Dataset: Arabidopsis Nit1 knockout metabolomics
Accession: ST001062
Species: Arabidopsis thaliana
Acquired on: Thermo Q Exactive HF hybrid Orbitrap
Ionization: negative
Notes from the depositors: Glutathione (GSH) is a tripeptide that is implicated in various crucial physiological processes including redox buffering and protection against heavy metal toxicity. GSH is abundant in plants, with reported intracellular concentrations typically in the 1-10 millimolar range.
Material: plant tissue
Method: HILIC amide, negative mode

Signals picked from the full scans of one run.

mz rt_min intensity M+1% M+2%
189.040 7.15 2.5e6 9 1
145.949 7.15 5.7e5 - -
113.023 7.15 3.3e5 - -
71.013 7.16 3.8e5 - -
75.007 7.16 3.0e5 - -
61.987 7.18 4.0e6 - -
340.126 7.18 5.6e5 14 -
341.109 7.18 5.2e5 15 2
216.051 7.19 5.1e5 8 -
269.088 7.20 1.9e6 9 2
99.008 7.20 5.0e5 - -
466.169 7.20 3.2e5 20 -
210.044 7.20 6.2e5 6 -
71.013 7.21 1.4e6 - -
329.088 7.21 2.8e5 15 -
469.208 7.22 4.4e5 26 -
61.987 7.23 4.8e6 - -
181.071 7.23 3.5e5 - -
87.007 7.23 3.1e5 - -
515.213 7.23 3.1e5 25 -
133.050 7.24 4.8e6 - -
75.007 7.24 1.3e6 - -
464.073 7.24 1.0e6 17 12
129.018 7.24 5.8e5 - -
112.039 7.24 4.4e5 - -
296.099 7.24 4.4e5 13 -
281.124 7.24 2.8e5 13 -
283.069 7.25 3.3e5 - -
215.103 7.27 8.1e5 9 -
119.034 7.29 2.0e6 - -
78.985 7.29 6.1e5 - -
259.049 7.29 3.3e6 8 5
155.009 7.29 7.2e5 8 -
209.009 7.29 6.2e5 15 -
162.939 7.29 4.1e5 - -
111.019 7.29 3.9e5 - -
148.043 7.30 3.1e6 - -
239.020 7.30 3.1e5 - -
369.134 7.30 2.9e5 18 -
340.125 7.31 2.3e6 13 -
327.130 7.31 2.2e6 13 2
149.044 7.31 1.1e6 - -
87.007 7.31 8.4e5 - -
129.018 7.31 6.7e5 - -
99.008 7.31 6.2e5 - -
116.034 7.31 5.7e5 - -
112.039 7.31 5.6e5 - -
430.175 7.31 3.7e5 - -
98.024 7.31 3.6e5 - -
344.120 7.31 3.3e5 - -
130.957 7.31 3.2e5 - -
74.023 7.31 3.0e5 - -
85.028 7.32 6.7e5 - -
219.077 7.33 6.0e5 - -
338.110 7.34 2.8e6 - -
255.072 7.34 2.8e6 9 -
128.034 7.34 2.7e6 - -
223.064 7.34 1.2e6 - -
201.088 7.34 9.3e5 8 -
174.076 7.34 8.9e5 - -
129.018 7.34 7.7e5 - -
403.125 7.34 6.7e5 17 -
134.053 7.34 4.6e5 - -
236.089 7.34 3.7e5 - -
399.141 7.34 3.1e5 - -
147.065 7.34 3.1e5 - -
471.151 7.35 5.9e5 21 -
565.178 7.36 3.4e6 27 6
385.114 7.36 3.1e6 18 3
469.076 7.36 4.6e5 21 -
176.002 7.36 5.9e5 - -
344.099 7.36 3.7e5 14 -
83.013 7.36 2.8e5 - -
214.072 7.39 4.2e5 - -
169.040 7.39 4.8e5 - -
157.061 7.39 3.5e5 - -
128.034 7.40 2.6e6 - -
142.998 7.40 1.6e6 - -
85.028 7.40 1.4e6 - -
142.050 7.40 1.3e6 - -
315.072 7.40 1.1e6 16 -
194.049 7.40 1.0e6 - -
322.115 7.40 9.6e5 14 -
100.933 7.40 8.8e5 - -
424.183 7.40 6.5e5 26 -
339.113 7.40 6.3e5 - -
89.025 7.40 4.6e5 - -
367.105 7.40 4.3e5 12 -
374.112 7.40 4.0e5 23 -
115.920 7.40 2.8e5 - -
120.037 7.40 2.8e5 13 -
323.080 7.41 8.5e5 - -
233.030 7.41 6.3e5 - -
179.046 7.41 3.8e5 - -
208.061 7.41 2.9e5 - -
223.025 7.41 2.9e5 - -
128.959 7.42 1.7e6 5 -
370.064 7.43 3.6e5 - -
213.088 7.43 3.6e5 - -
203.056 7.44 4.6e6 9 -
131.034 7.44 3.2e6 - -
149.045 7.44 2.4e6 5 -
87.007 7.44 2.0e6 - -
216.036 7.44 1.5e6 - -
129.018 7.44 1.2e6 - -
125.023 7.44 6.2e5 - -
356.121 7.44 4.6e5 - -
299.098 7.44 4.4e5 20 -
73.028 7.44 3.5e5 - -
237.044 7.44 3.2e5 - -
513.210 7.44 3.0e5 - -
310.116 7.44 2.9e5 - -
60.513 7.44 2.9e5 - -
97.028 7.44 2.8e5 - -
95.013 7.45 8.0e5 9 -
326.146 7.45 3.5e5 - -
83.013 7.45 3.2e5 - -
353.073 7.45 3.1e5 - -
340.125 7.45 3.1e6 13 -
340.071 7.48 4.1e5 - -
160.007 7.48 3.6e5 - -
383.065 7.49 4.2e5 - -
313.114 7.50 3.6e6 11 3
193.053 7.50 2.7e6 9 9
142.998 7.50 2.0e6 - -
373.118 7.50 1.7e6 11 -
341.109 7.50 1.7e6 15 -
358.099 7.50 1.5e6 - -
202.072 7.50 1.1e6 9 -
163.024 7.50 8.9e5 - -
129.975 7.50 6.7e5 - -
330.104 7.50 6.1e5 9 -
267.109 7.50 3.7e5 - -
331.080 7.50 3.6e5 - -
99.008 7.51 1.3e6 - -
159.048 7.51 6.9e5 - -
144.922 7.51 3.7e5 - -
283.078 7.51 8.6e5 10 -
100.932 7.52 1.1e6 - -
534.019 7.52 6.1e5 10 18
159.065 7.52 3.1e5 - -
191.019 7.53 1.2e6 8 -
223.024 7.53 8.9e5 - -
501.162 7.53 7.7e5 - -
303.036 7.53 5.4e5 11 -
88.987 7.53 4.6e5 - -
518.045 7.53 4.2e5 - -
207.029 7.53 3.2e5 8 24
231.931 7.53 3.1e5 - -
103.002 7.53 2.9e5 - -
313.093 7.53 2.9e5 - -
299.078 7.53 2.8e5 9 -
226.996 7.54 1.8e6 9 39
128.958 7.54 1.5e6 - -
236.005 7.54 1.2e6 - -
175.060 7.54 9.7e5 8 -
154.998 7.54 7.8e5 - -
513.209 7.54 5.4e5 29 -
350.073 7.54 4.8e5 - -
208.028 7.54 4.2e5 19 -
363.116 7.54 3.6e5 - -
117.018 7.54 3.3e5 - -
272.063 7.55 3.5e6 9 -
160.061 7.55 2.7e6 6 -
146.965 7.55 1.4e6 - -
172.061 7.55 1.1e6 8 -
245.043 7.55 9.6e5 - -
368.120 7.55 6.7e5 17 -
352.125 7.55 6.2e5 16 -
359.099 7.55 5.1e5 15 -
297.041 7.55 3.0e5 - -
208.986 7.55 2.9e5 - -
364.089 7.55 2.9e5 - -
122.024 7.56 5.3e5 - -
341.073 7.57 9.6e5 - -
325.078 7.57 4.5e5 - -
323.062 7.57 2.9e5 - -
105.018 7.57 4.9e6 5 -
359.120 7.57 1.2e6 - -
234.023 7.57 8.8e5 - -
142.998 7.58 2.5e6 - -
99.008 7.58 1.1e6 - -
316.948 7.60 8.7e5 - -
184.058 7.60 4.6e5 - -
125.023 7.60 3.9e5 - -
384.936 7.60 3.6e5 - -
143.034 7.61 3.9e6 6 -
181.071 7.61 3.7e6 7 -
297.119 7.61 3.5e6 11 -
504.029 7.61 3.4e6 20 14
278.032 7.61 2.0e6 - -
196.022 7.61 1.5e6 - -
243.012 7.61 1.4e6 9 -
248.960 7.61 1.3e6 - -
180.972 7.61 1.2e6 - -
231.048 7.61 7.2e5 - -
149.010 7.61 6.4e5 - -
341.109 7.61 5.9e5 - -
572.017 7.61 4.9e5 - -
346.019 7.61 4.6e5 - -
174.967 7.61 4.1e5 - -
384.080 7.61 4.1e5 - -
222.983 7.61 3.5e5 - -
83.013 7.61 3.0e5 - -
176.020 7.61 2.9e5 - -
437.045 7.62 4.5e6 - -
438.036 7.62 3.4e6 16 -
309.113 7.62 3.2e6 15 -
209.066 7.62 2.2e6 - -
326.110 7.62 8.7e5 - -
95.013 7.62 7.1e5 - -
296.135 7.62 7.1e5 - -
304.068 7.62 5.9e5 - -
423.029 7.62 4.5e5 - -
490.013 7.62 3.4e5 - -
227.077 7.62 3.4e5 - -
332.982 7.62 3.2e5 - -
116.071 7.62 9.9e5 - -
294.120 7.62 4.1e5 - -
101.023 7.63 4.7e6 - -
131.034 7.63 2.5e6 7 -
168.033 7.63 2.4e6 - -
87.007 7.63 2.2e6 - -
285.083 7.63 1.8e6 - -
129.018 7.63 1.3e6 - -
321.080 7.63 1.1e6 - -
313.130 7.63 5.5e5 - -
149.546 7.63 3.2e5 - -
148.545 7.63 3.1e5 - -
79.956 7.63 3.1e5 - -
277.054 7.63 2.8e5 - -
447.172 7.64 1.7e6 12 -
133.066 7.64 1.6e6 - -
146.045 7.64 1.5e6 - -
341.073 7.64 1.3e6 - -
133.050 7.64 1.2e6 - -
182.990 7.64 1.1e6 - -
338.110 7.64 7.3e5 - -
390.054 7.64 6.4e5 - -
223.028 7.64 6.0e5 - -
73.028 7.64 4.4e5 - -
323.062 7.64 4.4e5 - -
300.071 7.64 3.7e5 - -
187.072 7.64 3.7e5 - -
204.087 7.64 3.5e5 - -
177.076 7.64 3.4e5 - -
347.060 7.64 3.4e5 - -
293.124 7.64 3.2e5 - -
109.010 7.64 3.0e5 - -
361.067 7.65 4.8e5 - -
383.099 7.65 2.8e5 - -
114.055 7.65 6.3e5 - -
130.050 7.65 2.8e5 - -
122.024 7.66 2.5e6 - -
106.980 7.66 2.1e6 - -
142.050 7.66 1.8e6 - -
85.028 7.66 1.5e6 - -
167.020 7.66 1.3e6 - -
189.076 7.66 1.1e6 - -
219.051 7.66 8.8e5 - -
357.083 7.66 7.7e5 - -
339.093 7.66 6.1e5 - -
207.033 7.66 5.1e5 - -
216.087 7.66 4.8e5 - -
376.038 7.66 4.3e5 - -
158.081 7.66 4.1e5 - -
216.051 7.66 3.7e5 - -
202.018 7.66 3.2e5 - -
344.081 7.66 3.1e5 - -
232.046 7.66 3.0e5 - -
339.110 7.66 2.9e5 - -
501.125 7.66 2.8e5 - -
323.135 7.67 4.3e6 12 -
129.018 7.67 3.5e6 - -
422.026 7.67 3.5e6 - -
238.036 7.67 3.4e6 13 -
351.057 7.67 3.2e6 - -
180.059 7.67 2.6e6 18 -
172.097 7.67 2.2e6 - -
195.033 7.67 2.1e6 - -
145.013 7.67 1.9e6 - -
295.067 7.67 1.8e6 - -
193.071 7.67 1.4e6 - -
355.089 7.67 1.4e6 - -
72.992 7.67 1.1e6 - -
221.049 7.67 9.7e5 - -
351.156 7.67 8.7e5 34 -
334.115 7.67 8.0e5 - -
173.045 7.67 7.9e5 - -
111.008 7.67 7.6e5 - -
193.035 7.67 7.6e5 - -
144.029 7.67 6.7e5 - -
260.003 7.67 6.2e5 - -
174.016 7.67 6.1e5 - -
424.021 7.67 5.8e5 - -
238.020 7.67 5.8e5 - -
364.089 7.67 5.4e5 - -
367.088 7.67 5.1e5 - -
320.062 7.67 4.3e5 - -
177.887 7.67 3.9e5 - -
131.158 7.67 3.8e5 - -
172.230 7.67 3.8e5 - -
174.040 7.67 3.8e5 - -
194.049 7.67 3.7e5 - -
144.065 7.67 3.6e5 - -
134.907 7.67 3.5e5 - -
191.055 7.67 4.9e6 9 -
242.052 7.67 1.6e6 - -
360.114 7.67 1.2e6 - -
510.192 7.67 7.4e5 - -
511.196 7.67 4.2e5 - -
221.066 7.67 3.0e5 - -
359.120 7.68 4.3e6 - -
185.021 7.68 2.3e6 - -
234.023 7.68 9.2e5 - -
389.130 7.68 7.0e5 - -
315.094 7.68 4.9e5 - -
272.063 7.69 4.3e6 8 -
119.034 7.69 3.4e6 - -
254.015 7.69 3.9e5 - -
162.040 7.70 4.9e6 5 -
467.167 7.70 2.8e6 26 -
233.080 7.70 1.4e6 18 -
302.073 7.70 1.2e6 - -
299.098 7.70 9.6e5 13 -
146.965 7.70 8.7e5 - -
372.115 7.70 6.3e5 - -
321.082 7.70 5.2e5 - -
132.029 7.70 3.3e5 - -
126.019 7.70 3.2e5 - -
395.096 7.70 2.9e5 - -
209.066 7.70 4.1e6 7 -
133.042 7.70 1.5e6 - -
177.040 7.70 1.2e6 9 -
245.043 7.70 1.1e6 - -
132.986 7.70 1.0e6 - -
231.062 7.70 5.0e5 - -
255.072 7.70 4.1e5 - -
201.087 7.70 3.7e5 - -
247.040 7.70 3.6e5 - -
253.093 7.70 3.4e5 - -
239.059 7.71 5.9e5 - -
237.044 7.71 5.2e5 - -
205.071 7.71 5.1e5 - -
267.055 7.71 4.0e5 - -
298.068 7.71 3.7e5 - -
309.119 7.72 3.7e6 15 3
133.016 7.72 2.6e6 - -
382.101 7.72 1.8e6 13 -
132.066 7.72 1.3e6 - -
186.040 7.72 7.0e5 - -
89.023 7.73 1.9e6 - -
202.072 7.73 6.8e5 - -
133.042 7.73 6.4e5 - -
217.992 7.74 7.5e5 - -
289.018 7.74 4.2e5 - -
154.998 7.75 9.7e5 8 -
260.024 7.75 9.2e5 9 -
203.067 7.75 6.9e5 - -
215.019 7.75 6.5e5 10 -
277.020 7.75 3.7e5 - -
259.010 7.75 3.7e5 - -
103.002 7.76 1.0e6 - -
175.035 7.77 1.1e6 - -
112.985 7.77 8.0e5 - -
105.018 7.77 6.4e5 - -
132.029 7.77 6.4e5 - -
112.987 7.77 3.4e5 - -
152.995 7.77 2.8e5 - -
134.017 7.78 3.5e6 - -
176.002 7.78 3.1e5 - -
135.029 7.78 5.3e5 - -
88.039 7.78 5.2e5 - -
159.040 7.79 3.3e5 - -
88.039 7.80 1.6e6 - -
349.089 7.80 6.9e5 - -
380.084 7.80 6.5e5 - -
411.078 7.80 4.9e5 22 -
250.072 7.80 3.3e5 - -
324.094 7.80 3.1e5 - -
433.060 7.80 3.1e5 17 -
294.062 7.80 2.8e5 - -
287.034 7.82 1.4e6 11 -
252.055 7.82 3.0e5 - -
130.050 7.83 1.0e6 - -
162.022 7.83 8.2e5 - -
297.119 7.83 8.0e5 13 -
261.073 7.83 5.9e5 - -
247.057 7.83 3.3e5 - -
329.109 7.83 3.3e5 - -
343.125 7.84 1.3e6 15 -
360.115 7.84 6.5e5 13 -
314.088 7.84 3.0e5 18 -
269.070 7.85 3.1e5 8 -
254.067 7.85 4.1e5 - -
159.077 7.86 2.9e5 - -
133.049 7.88 3.0e6 6 -
173.008 7.88 1.3e6 9 -
115.039 7.88 4.5e5 - -
341.091 7.88 4.0e5 13 -
